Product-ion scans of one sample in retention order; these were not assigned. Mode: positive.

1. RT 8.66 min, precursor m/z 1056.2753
m_z = [1056.2756,371.1006,355.0694,445.1190,429.0869,341.0182,281.0509,519.1390,503.1063,297.0802,266.9999,359.0286,299.0610,223.0622,593.1560]
i = [1.00,0.19,0.14,0.13,0.09,0.03,0.03,0.03,0.02,0.01,0.01,0.01,0.01,0.01,0.01]

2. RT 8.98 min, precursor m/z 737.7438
m_z = [737.7509,702.5819,720.5821,88.1128,632.6466,178.9986,632.6174,720.5375,720.6128,450.2942,431.2866,194.9962,452.2829,434.2691,432.2860,684.5591,264.2681,650.6647]
i = [1.00,0.60,0.28,0.28,0.12,0.09,0.09,0.09,0.09,0.08,0.07,0.05,0.05,0.05,0.04,0.04,0.04,0.04]

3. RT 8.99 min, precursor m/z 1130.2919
m_z = [1130.2972,371.1006,445.1179,355.0693,429.0880,341.0181,519.1378,503.1059,281.0504,297.0833,266.9981,299.0630,415.0381,359.0289,1126.6509]
i = [1.00,0.17,0.13,0.12,0.08,0.03,0.02,0.02,0.02,0.01,0.01,0.01,0.01,0.01,0.01]

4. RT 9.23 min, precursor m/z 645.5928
m_z = [645.5880,463.3882,281.1892,183.2092,585.2575,98.9847,99.1192,71.0995,113.1337,57.0733,127.1483,189.0276,369.3456,85.1027,88.1113,71.0828,609.3964,439.3651]
i = [1.00,0.39,0.29,0.15,0.13,0.12,0.04,0.04,0.03,0.03,0.03,0.02,0.02,0.02,0.01,0.01,0.01,0.01]

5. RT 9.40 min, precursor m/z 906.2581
m_z = [906.2577,429.0884,355.0699,341.0176,281.0508,221.0839,503.1075,889.2309,295.1026,415.0364,359.0275,299.0611,651.1431,489.0540,577.1241,400.9845,266.9987,207.0315]
i = [1.00,0.23,0.16,0.05,0.04,0.04,0.02,0.02,0.02,0.02,0.01,0.01,0.01,0.01,0.01,0.01,0.01,0.01]

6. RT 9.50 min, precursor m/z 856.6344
m_z = [856.6435,761.5016,791.5483,773.5410,821.5952,521.2642,839.5994,809.5593,779.5112,745.4921]
i = [1.00,0.65,0.45,0.43,0.12,0.08,0.06,0.04,0.03,0.02]

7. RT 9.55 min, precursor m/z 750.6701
m_z = [750.6693,88.1132,343.1569,360.1801,715.6033,163.0754,715.5724,733.5888,507.4317]
i = [1.00,0.99,0.09,0.09,0.07,0.06,0.05,0.04,0.04]

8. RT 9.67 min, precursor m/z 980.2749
m_z = [980.2765,429.0884,503.1069,355.0696,281.0510,221.0840,341.0176,963.2511,415.0353,299.0614,295.1025,369.1210,977.1202,359.0284,207.0318,963.7307,725.1617]
i = [1.00,0.15,0.13,0.10,0.07,0.04,0.03,0.03,0.03,0.02,0.02,0.01,0.01,0.01,0.01,0.01,0.01]

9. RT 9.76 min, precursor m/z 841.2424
m_z = [841.2451,355.0710,371.1025,429.0917,341.0158,281.0512,445.1176,223.0633,266.9990,445.1359,221.0911,297.0828,763.5101,299.0617,503.0969,775.5242,495.4355,285.0138]
i = [1.00,0.85,0.71,0.32,0.29,0.28,0.16,0.15,0.13,0.11,0.10,0.10,0.09,0.08,0.07,0.06,0.05,0.04]

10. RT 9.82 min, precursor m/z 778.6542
m_z = [743.6221,778.6606,761.6309,491.3391,473.3293,221.0480,237.0427,731.5859,725.6099,507.4411,507.3323,489.3250,479.3069,760.6487,521.4551,461.2974,253.0370,239.0586]
i = [1.00,1.00,0.27,0.17,0.14,0.11,0.08,0.06,0.05,0.05,0.04,0.04,0.04,0.03,0.03,0.03,0.03,0.03]

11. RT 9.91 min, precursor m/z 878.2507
m_z = [878.2581,355.0693,371.1020,445.1176,429.0905,281.0534,341.0218,223.0641,297.0827,799.8662,266.9964,729.9509,359.0249,519.1392,147.0642,225.0427,73.0506,285.0109]
i = [1.00,0.77,0.70,0.38,0.27,0.24,0.21,0.17,0.11,0.10,0.09,0.07,0.06,0.06,0.04,0.04,0.04,0.03]

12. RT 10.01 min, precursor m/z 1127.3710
m_z = [1127.3844,88.1130,1067.5895,89.1141]
i = [1.00,0.35,0.06,0.02]

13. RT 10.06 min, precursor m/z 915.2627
m_z = [355.0713,915.2673,371.1026,603.5372,281.0527,88.1131,575.4797,599.5067,597.4915,429.0981,445.0936,629.9150,573.4722,445.1219,429.0760,601.5381,299.0542,897.7534]
i = [1.00,0.92,0.74,0.57,0.41,0.26,0.19,0.17,0.15,0.14,0.13,0.11,0.10,0.09,0.09,0.08,0.08,0.07]

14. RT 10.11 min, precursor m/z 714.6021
m_z = [369.3516,714.6005,367.3372,385.3452,161.1334,147.1185,229.1946,215.1772,233.2277]
i = [1.00,0.46,0.15,0.12,0.05,0.03,0.03,0.02,0.02]

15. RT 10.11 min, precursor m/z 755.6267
m_z = [755.6279,365.1335,658.5129,738.5916,59.0651,482.4222,695.3506,581.2861,153.0850,695.2881]
i = [1.00,0.20,0.19,0.13,0.10,0.07,0.06,0.03,0.02,0.01]

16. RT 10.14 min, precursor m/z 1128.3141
m_z = [1128.3143,429.0883,355.0701,503.1070,1111.2847,281.0506,221.0844,341.0174,295.1029,577.1237,415.0363,369.1221,299.0618,651.1447]
i = [1.00,0.13,0.11,0.04,0.04,0.04,0.03,0.02,0.02,0.01,0.01,0.01,0.01,0.01]

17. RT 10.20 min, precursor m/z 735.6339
m_z = [735.6392,59.0622,610.2538,670.3521,366.7072]
i = [1.00,0.09,0.08,0.03,0.02]

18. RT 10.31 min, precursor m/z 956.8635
m_z = [939.7634,956.8533,631.5250,291.2318,655.4894,102.1288]
i = [1.00,0.12,0.08,0.08,0.05,0.04]

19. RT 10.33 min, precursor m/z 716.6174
m_z = [369.3508,716.6187,367.3375,385.3426,147.1154,699.6010,161.1328,243.2090,233.2230,175.1453]
i = [1.00,0.45,0.13,0.08,0.04,0.03,0.03,0.03,0.02,0.02]

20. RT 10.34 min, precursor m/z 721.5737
m_z = [721.5710,563.4433,675.5669,579.4320,534.4403,195.0976,167.1024,533.4327,211.0918,307.2248,607.4376,519.4166,518.3979,580.5129,368.3512,535.4406,591.4689,561.4384]
i = [1.00,0.50,0.17,0.14,0.10,0.07,0.07,0.05,0.05,0.05,0.04,0.04,0.03,0.03,0.03,0.03,0.03,0.02]

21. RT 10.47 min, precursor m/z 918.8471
m_z = [918.8409,601.5182,603.5341,88.1134,613.8848,613.9050,614.8925,59.0642,900.7532,599.4883,853.5147,841.5134,883.6213,841.4786,751.4857]
i = [1.00,0.13,0.10,0.10,0.06,0.06,0.02,0.02,0.01,0.01,0.01,0.01,0.01,0.01,0.01]

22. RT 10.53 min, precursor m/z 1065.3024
m_z = [1065.2959,355.0669,371.1045,373.0976,341.0143,356.0721,372.1158,505.1065,430.0934,447.1161,445.1018,221.0831,372.0940,371.1227,281.0421,429.0938,359.6669,282.0450]
i = [1.00,0.50,0.27,0.23,0.20,0.20,0.15,0.14,0.13,0.10,0.10,0.09,0.09,0.09,0.08,0.06,0.06,0.05]

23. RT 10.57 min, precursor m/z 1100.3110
m_z = [1100.3126,355.0703,371.1006,445.1179,429.0867,341.0169,281.0503,503.1043,297.0808,266.9996,519.1326,359.0280,223.0619,221.0836,299.0633,415.0349,577.1234,369.1231]
i = [1.00,0.31,0.27,0.18,0.18,0.07,0.06,0.04,0.04,0.04,0.03,0.03,0.02,0.02,0.02,0.02,0.01,0.01]

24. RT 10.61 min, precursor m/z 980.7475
m_z = [963.7269,980.7517,655.4932,291.2310,945.7914,347.2566]
i = [1.00,0.27,0.12,0.08,0.03,0.02]

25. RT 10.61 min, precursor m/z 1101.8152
m_z = [1101.8121,355.0666,429.0865,430.0870,371.0943,855.7465,1041.7771,997.7132,882.7487,445.1184,446.1277,1039.6615,882.7822,857.7480,281.0534,1057.7257,341.0071,1041.6443]
i = [1.00,0.13,0.12,0.11,0.11,0.10,0.10,0.07,0.07,0.06,0.06,0.06,0.05,0.05,0.04,0.04,0.04,0.04]

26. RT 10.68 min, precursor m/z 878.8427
m_z = [579.5243,578.5220,605.5403,604.5377,577.5158,603.5344,580.5369,576.5073,581.5422,861.7792,875.9760,575.4989,607.5613]
i = [1.00,0.93,0.71,0.56,0.33,0.14,0.09,0.09,0.08,0.06,0.03,0.03,0.02]

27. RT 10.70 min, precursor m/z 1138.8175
m_z = [1138.8312,355.0713,445.1165,371.1083,341.0201,429.0902,908.7892,281.0519,430.0857,431.0814,1078.6390,1078.6927,371.0921,446.0996,356.0608,223.0639,372.1046,356.0757]
i = [1.00,0.22,0.18,0.12,0.10,0.09,0.08,0.08,0.07,0.06,0.04,0.04,0.04,0.04,0.04,0.03,0.02,0.02]

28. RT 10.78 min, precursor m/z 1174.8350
m_z = [1174.8304,371.1009,355.0712,429.0896,445.1176,341.0165,281.0513,446.1185,372.1043,356.0693,503.1047,430.0916,1114.7885,297.0815,267.0034,519.1456,1061.7579,223.0629]
i = [1.00,0.15,0.15,0.09,0.08,0.05,0.05,0.03,0.03,0.03,0.02,0.02,0.02,0.01,0.01,0.01,0.01,0.01]

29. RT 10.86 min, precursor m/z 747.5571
m_z = [747.5589,369.3512,319.1938,379.2095,337.2054,147.1157,287.2681,215.1843,161.1352,175.1490,257.2247,243.2099,259.2611,189.1654,135.1172,123.1180,245.2307,219.2163]
i = [1.00,0.25,0.21,0.09,0.06,0.03,0.03,0.02,0.02,0.02,0.02,0.02,0.01,0.01,0.01,0.01,0.01,0.01]

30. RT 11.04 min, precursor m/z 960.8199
m_z = [960.8258,943.7989,925.7902,691.5192,673.5067,709.5338,439.2509,957.7477]
i = [1.00,0.25,0.12,0.03,0.02,0.01,0.01,0.01]

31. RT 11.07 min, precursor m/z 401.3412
m_z = [401.3457,88.1132,340.9677,358.9713,341.0863,383.3263,289.0684,89.1171,298.9914,297.0131,289.0814,238.9209,356.9659,141.0482,296.9560,59.0655,341.1215,301.1428]
i = [1.00,0.14,0.13,0.09,0.09,0.08,0.07,0.05,0.05,0.05,0.05,0.04,0.04,0.03,0.03,0.02,0.02,0.02]

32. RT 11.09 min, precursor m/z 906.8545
m_z = [906.8460,605.5493,607.5658,633.5777,577.5154,579.5348]
i = [1.00,0.59,0.29,0.08,0.07,0.01]

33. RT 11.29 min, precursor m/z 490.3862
m_z = [371.2415,490.3854,100.1127,88.1130,369.9865,102.1269,318.1110]
i = [1.00,0.53,0.40,0.08,0.05,0.02,0.02]

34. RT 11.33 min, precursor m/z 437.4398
m_z = [256.9646,274.9731,88.1142,149.0230,392.2851,420.3201,316.9858,150.0276,377.2453,316.9167,437.4439,377.1911,289.9843,102.1270,117.0738]
i = [1.00,0.32,0.29,0.20,0.14,0.09,0.08,0.07,0.07,0.06,0.05,0.04,0.04,0.03,0.02]

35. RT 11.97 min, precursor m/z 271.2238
m_z = [271.2204,169.9663,187.9805,210.9911,166.9523,127.9566,88.1117,253.2104,128.9533]
i = [1.00,0.32,0.25,0.22,0.20,0.14,0.06,0.05,0.03]

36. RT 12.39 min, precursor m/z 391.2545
m_z = [149.0230,167.0334,279.1589,113.1324,71.0870,261.1484]
i = [1.00,0.14,0.08,0.03,0.03,0.02]

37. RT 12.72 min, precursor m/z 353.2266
m_z = [353.2300,232.9241,336.3052,149.0260,178.9944,336.2229,293.0591,232.9743,261.0774,88.1102,107.9670]
i = [1.00,0.02,0.02,0.01,0.01,0.01,0.01,0.01,0.01,0.01,0.01]

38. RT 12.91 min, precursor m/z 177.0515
m_z = [98.9751,149.0233,159.0314,116.9873,135.9678,158.9953,56.9681,135.0219,54.9877,177.0488]
i = [1.00,0.29,0.15,0.10,0.06,0.06,0.04,0.03,0.03,0.03]

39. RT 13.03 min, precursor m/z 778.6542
m_z = [743.6213,778.6575,761.6307,491.3395,473.3300,221.0475,237.0427,725.6143,479.3028,731.5827,507.3376,239.0579,461.2928,116.1435,489.3274,209.0107]
i = [1.00,0.81,0.29,0.16,0.14,0.09,0.07,0.05,0.04,0.04,0.03,0.03,0.02,0.02,0.02,0.02]

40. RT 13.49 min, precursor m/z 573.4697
m_z = [573.4626,59.0634,415.2712,182.1888,183.1921,513.1724,88.1122]
i = [1.00,0.22,0.07,0.06,0.04,0.03,0.03]

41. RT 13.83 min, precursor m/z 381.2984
m_z = [381.2975,260.9552,280.0966,102.1280,103.1306,88.1138,320.9423,278.9709,298.9489,172.9427,260.9675,255.0584,320.9600,279.0960,262.9796]
i = [1.00,0.12,0.10,0.09,0.06,0.05,0.05,0.04,0.03,0.03,0.02,0.01,0.01,0.01,0.01]

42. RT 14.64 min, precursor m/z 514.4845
m_z = [88.1131,514.4869,102.1278,240.9509,289.9691,497.3794,497.4597,413.2627,230.9531]
i = [1.00,0.71,0.08,0.05,0.05,0.05,0.03,0.03,0.02]

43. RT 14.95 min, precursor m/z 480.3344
m_z = [88.1130,89.1161,480.3281,102.1294,463.3762,281.0517,223.0624,445.3499,371.0921,90.1198]
i = [1.00,0.33,0.10,0.06,0.06,0.04,0.04,0.03,0.02,0.02]

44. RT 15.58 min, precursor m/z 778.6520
m_z = [743.6193,778.6585,761.6348,491.3397,473.3299,221.0477,237.0414,725.6145,731.5909,461.2949,507.3313,239.0578,253.0373,479.3019,489.3246,760.6460,116.1440,209.0116]
i = [1.00,0.86,0.29,0.21,0.17,0.11,0.08,0.07,0.06,0.04,0.03,0.03,0.03,0.03,0.03,0.03,0.03,0.02]

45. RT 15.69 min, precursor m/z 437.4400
m_z = [256.9641,88.1132,437.4452,274.9736,149.0246,377.1918,377.2461,350.3453,392.2742,385.3080,420.3057,272.9620,117.0741,420.3200,377.0446,316.9823,59.0622,102.1271]
i = [1.00,0.74,0.45,0.35,0.20,0.19,0.19,0.14,0.08,0.08,0.07,0.05,0.05,0.04,0.04,0.04,0.04,0.03]

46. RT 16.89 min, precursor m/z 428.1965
m_z = [88.1129,102.1290,428.1985,356.8738,338.8696,367.9645]
i = [1.00,0.89,0.60,0.42,0.11,0.04]

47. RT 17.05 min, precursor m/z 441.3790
m_z = [441.3737,88.1127,380.9597,383.3144,325.1365,59.0636,275.0155,180.9796,102.1289,424.2414,276.9498]
i = [1.00,0.31,0.26,0.13,0.04,0.04,0.04,0.03,0.02,0.02,0.01]

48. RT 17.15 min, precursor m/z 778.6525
m_z = [743.6202,778.6603,761.6340,491.3396,473.3289,221.0472,237.0421,725.6115,731.5830,479.3004,489.3191,253.0371,507.3337]
i = [1.00,0.81,0.25,0.15,0.14,0.10,0.08,0.05,0.04,0.04,0.03,0.03,0.03]

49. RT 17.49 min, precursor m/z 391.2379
m_z = [149.0232,167.0333,279.1590,71.0870,113.1324,261.1484]
i = [1.00,0.13,0.07,0.03,0.02,0.02]

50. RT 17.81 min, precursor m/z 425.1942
m_z = [425.1958,88.1129,338.0924,172.9814,233.0405,214.9920,380.9286,364.9661,321.0044,164.9193,215.0262,380.9989,364.9863,260.9594,399.0041]
i = [1.00,0.86,0.78,0.13,0.10,0.06,0.06,0.05,0.05,0.05,0.04,0.04,0.04,0.03,0.02]

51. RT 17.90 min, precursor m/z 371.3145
m_z = [268.9749,354.2135,129.0547,166.9512,266.9695,354.3644,222.9149,371.3130,59.0623,248.8930,354.1827,164.9498,310.8963,184.9641,102.1256,355.0744,310.9523,88.1131]
i = [1.00,0.65,0.29,0.26,0.21,0.21,0.21,0.19,0.18,0.18,0.18,0.14,0.13,0.13,0.11,0.11,0.10,0.09]

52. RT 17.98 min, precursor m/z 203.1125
m_z = [101.0091,143.0555,82.9989,161.0660,119.0184,143.0183,161.0308,161.0975,125.0256,111.0063,145.0585,173.1094,151.0800,186.1126,185.0456,186.0743,101.9511,185.1256]
i = [1.00,0.68,0.62,0.30,0.26,0.23,0.19,0.12,0.10,0.08,0.07,0.07,0.07,0.06,0.06,0.05,0.05,0.04]

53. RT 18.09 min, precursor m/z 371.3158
m_z = [268.9776,371.3198,311.0347,59.0615,325.9928,166.9508,147.0632,267.0580,241.1802,354.2007,354.2915,311.1152,292.9135,129.0518,111.0496,214.9175,354.2158,354.3831]
i = [1.00,0.44,0.31,0.24,0.18,0.18,0.17,0.17,0.16,0.10,0.10,0.09,0.09,0.09,0.08,0.07,0.07,0.07]

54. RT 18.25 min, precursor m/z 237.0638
m_z = [98.9759,158.9953,159.0320,219.0514,195.0370,177.0072,116.9686,219.0920,177.0404,219.0126,116.9860,117.0216,154.9721,195.9134]
i = [1.00,0.61,0.26,0.14,0.14,0.12,0.10,0.07,0.06,0.05,0.05,0.04,0.04,0.03]

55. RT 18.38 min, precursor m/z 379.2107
m_z = [214.9539,256.9639,232.9636,258.9673,172.9446,257.0024,275.0131,149.0238,276.9755,274.9734,154.9324,318.9960,275.9880,196.9434,337.0068,216.9617,98.9784,317.0259]
i = [1.00,0.24,0.17,0.17,0.15,0.12,0.12,0.11,0.10,0.10,0.09,0.08,0.07,0.06,0.05,0.04,0.04,0.04]

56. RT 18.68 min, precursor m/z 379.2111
m_z = [214.9542,258.9557,256.9643,232.9669,172.9424,275.0108,257.0019,149.0236,196.9437,274.9710,337.0140,154.9335,318.9999,276.9541,276.9761,318.9725,198.9596,292.9896]
i = [1.00,0.24,0.22,0.19,0.17,0.15,0.10,0.10,0.08,0.08,0.06,0.05,0.05,0.05,0.05,0.04,0.04,0.03]

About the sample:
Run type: pooled QC
Dataset: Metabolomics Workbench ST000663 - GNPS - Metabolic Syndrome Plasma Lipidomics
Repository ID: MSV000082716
